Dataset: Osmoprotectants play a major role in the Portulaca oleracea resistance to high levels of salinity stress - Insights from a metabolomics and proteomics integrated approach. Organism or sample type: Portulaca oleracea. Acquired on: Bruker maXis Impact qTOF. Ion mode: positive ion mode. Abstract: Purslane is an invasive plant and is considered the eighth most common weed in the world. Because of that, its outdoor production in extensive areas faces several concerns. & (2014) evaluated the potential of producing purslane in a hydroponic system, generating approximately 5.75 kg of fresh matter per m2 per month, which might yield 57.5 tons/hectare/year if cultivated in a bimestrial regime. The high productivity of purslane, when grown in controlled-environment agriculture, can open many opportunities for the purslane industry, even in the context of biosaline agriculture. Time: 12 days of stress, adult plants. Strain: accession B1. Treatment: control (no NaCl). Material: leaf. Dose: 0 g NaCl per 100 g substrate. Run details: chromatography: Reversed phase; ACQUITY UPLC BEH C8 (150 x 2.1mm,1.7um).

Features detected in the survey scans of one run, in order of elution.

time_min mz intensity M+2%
10.34 550.632 9.0e2 -
10.34 722.520 8.8e2 -
10.34 700.514 8.0e2 -
10.35 367.117 8.7e2 -
10.35 359.318 7.8e2 -
10.36 839.616 1.0e3 -
10.36 758.556 9.9e2 -
10.36 838.606 9.1e2 -
10.36 1052.845 9.0e2 -
10.36 378.903 8.4e2 -
10.37 797.919 8.2e2 -
10.37 362.864 8.1e2 -
10.38 325.203 1.0e3 -
10.38 371.230 8.0e2 -
10.39 874.973 9.1e2 -
10.41 868.127 1.0e3 -
10.41 788.607 9.0e2 -
10.42 816.931 1.1e3 -
10.43 777.902 1.0e3 -
10.43 838.604 8.7e2 -
10.45 397.273 9.1e2 -
10.45 914.003 8.9e2 -
10.46 787.604 1.7e3 -
10.46 623.035 9.0e2 -
10.46 797.251 8.8e2 -
10.46 388.257 1.1e3 -
10.46 720.196 9.9e2 -
10.47 378.903 1.1e3 -
10.47 468.392 9.3e2 -
10.47 354.286 8.5e2 -
10.48 739.542 1.1e3 -
10.48 809.583 1.1e3 -
10.51 345.136 1.1e3 -
10.51 642.807 1.0e3 -
10.51 952.364 8.8e2 -
10.52 783.658 1.1e3 -
10.52 926.170 1.1e3 -
10.52 431.244 9.5e2 -
10.52 758.558 9.2e2 -
10.54 806.599 1.3e3 -
10.55 782.650 1.4e3 -
10.55 360.326 8.7e2 -
10.56 749.627 1.2e3 -
10.56 897.149 9.0e2 -
10.56 983.710 8.3e2 -
10.57 471.799 1.7e3 -
10.57 722.521 1.0e3 -
10.57 359.319 8.1e2 -
10.58 1071.274 9.0e2 -
10.58 777.903 8.7e2 -
10.58 513.846 8.5e2 -
10.59 797.585 1.1e3 -
10.59 868.127 1.0e3 -
10.59 433.334 9.8e2 -
10.61 923.018 1.2e3 -
10.61 310.205 9.6e2 -
10.61 523.867 1.3e3 -
10.61 954.689 1.1e3 -
10.62 789.620 1.5e3 -
10.62 896.645 1.0e3 -
10.62 720.531 8.4e2 -
10.63 784.664 1.2e3 -
10.63 315.159 1.1e3 -
10.63 438.382 8.2e2 -
10.65 308.196 9.4e2 -
10.65 550.633 8.0e2 -
10.66 424.899 1.2e3 -
10.66 664.471 9.7e2 -
10.66 681.165 8.6e2 -
10.66 719.859 8.6e2 -
10.67 345.135 1.2e3 -
10.67 505.857 9.5e2 -
10.68 809.583 1.2e3 -
10.68 781.064 9.3e2 -
10.68 835.944 8.4e2 -
10.68 785.668 8.2e2 -
10.69 694.646 9.2e2 -
10.69 1012.730 8.8e2 -
10.69 327.080 8.0e2 -
10.70 430.915 1.2e3 -
10.70 377.329 8.4e2 -
10.70 897.152 8.3e2 -
10.71 521.776 8.3e2 -
10.71 661.817 7.8e2 -
10.71 531.855 1.0e3 -
10.71 681.498 9.0e2 -
10.72 930.854 1.0e3 -
10.73 739.209 1.1e3 -
10.73 778.237 1.0e3 -
10.73 315.159 8.3e2 -
10.74 700.513 1.0e3 -
10.76 874.974 9.6e2 -
10.76 926.172 8.2e2 -
10.77 353.269 1.1e3 -
10.77 751.541 9.7e2 -
10.78 509.852 9.4e2 -
10.79 1013.234 8.1e2 -
10.80 482.408 1.1e3 -
10.81 897.147 1.0e3 -
10.81 371.228 8.0e2 -
10.81 664.469 8.0e2 -
10.82 816.933 1.2e3 -
10.82 362.868 7.9e2 -
10.84 458.266 8.5e2 -
10.85 461.366 1.1e3 -
10.85 299.261 9.4e2 -
10.85 810.085 9.2e2 -
10.85 669.657 7.9e2 -
10.86 839.671 1.1e3 -
10.86 983.710 8.2e2 -
10.86 758.889 1.2e3 -
10.86 836.280 1.1e3 -
10.88 722.522 9.8e2 -
10.88 839.106 8.9e2 -
10.88 984.211 8.1e2 -
10.88 739.208 7.8e2 -
10.89 549.411 9.1e2 -
10.89 410.390 8.2e2 -
10.89 954.693 8.1e2 -
10.90 778.573 1.2e3 -
10.90 378.902 9.6e2 -
10.90 896.646 9.3e2 -
10.90 397.274 8.7e2 -
10.90 816.597 8.2e2 -
10.91 377.330 1.0e3 -
10.91 930.853 9.8e2 -
10.91 550.632 8.2e2 -
10.91 758.557 1.3e3 -
10.91 925.667 9.2e2 -
10.91 522.601 8.5e2 -
10.93 436.281 1.3e3 -
10.93 367.116 9.4e2 -
10.93 664.467 8.8e2 -
10.94 685.630 9.5e2 -
10.94 693.499 8.8e2 -
10.94 1012.730 8.8e2 -
10.94 926.170 8.4e2 -
10.96 308.196 9.0e2 -
10.96 1042.254 8.7e2 -
10.96 781.065 8.0e2 -
10.96 833.712 1.5e3 -
10.96 1013.233 8.0e2 -
10.97 700.849 1.1e3 -
10.97 720.195 9.1e2 -
10.97 874.977 7.8e2 -
10.98 897.149 1.1e3 -
10.99 523.867 1.1e3 -
10.99 894.323 9.6e2 -
11.00 867.627 9.6e2 -
11.01 863.680 8.6e2 -
11.01 378.903 8.5e2 -
11.01 489.809 1.6e3 -
11.01 758.226 8.1e2 -
11.02 327.079 8.0e2 -
11.02 313.275 7.9e2 -
11.03 300.898 1.3e3 -
11.03 458.264 8.2e2 -
11.04 397.271 1.1e3 -
11.04 693.499 9.0e2 -
11.05 438.382 1.1e3 -
11.05 896.649 8.1e2 -
11.06 664.469 8.3e2 -
11.06 925.668 7.9e2 -
11.07 722.520 8.8e2 -
11.07 788.587 8.0e2 -
11.08 324.154 1.1e3 -
11.08 306.897 1.1e3 -
11.08 797.585 9.0e2 -
11.09 951.786 8.8e2 -
11.10 739.542 1.0e3 -
11.10 654.336 1.0e3 -
11.11 810.084 8.5e2 -
11.11 838.604 8.3e2 -
11.11 900.749 1.7e3 -
11.11 728.588 1.2e3 -
11.11 681.499 9.6e2 -
11.11 719.860 8.3e2 -
11.12 557.473 9.4e2 -
11.13 353.269 1.3e3 -
11.13 879.654 1.0e3 -
11.13 954.690 9.7e2 -
11.13 623.036 8.9e2 -
11.13 471.798 8.0e2 -
11.14 930.854 1.1e3 -
11.15 855.961 1.2e3 -
11.15 758.557 1.0e3 -
11.15 836.281 9.6e2 -
11.16 522.601 8.9e2 -
11.17 541.499 9.7e2 -
11.17 430.916 8.4e2 -
11.18 468.395 8.4e2 -
11.18 662.153 7.9e2 -
11.19 386.402 1.3e3 -
11.19 300.899 1.1e3 -
11.19 1012.731 9.2e2 -
11.19 777.906 8.8e2 -
11.19 933.015 8.0e2 -
11.20 681.166 9.7e2 -
11.21 664.468 8.2e2 -
11.21 378.903 1.0e3 -
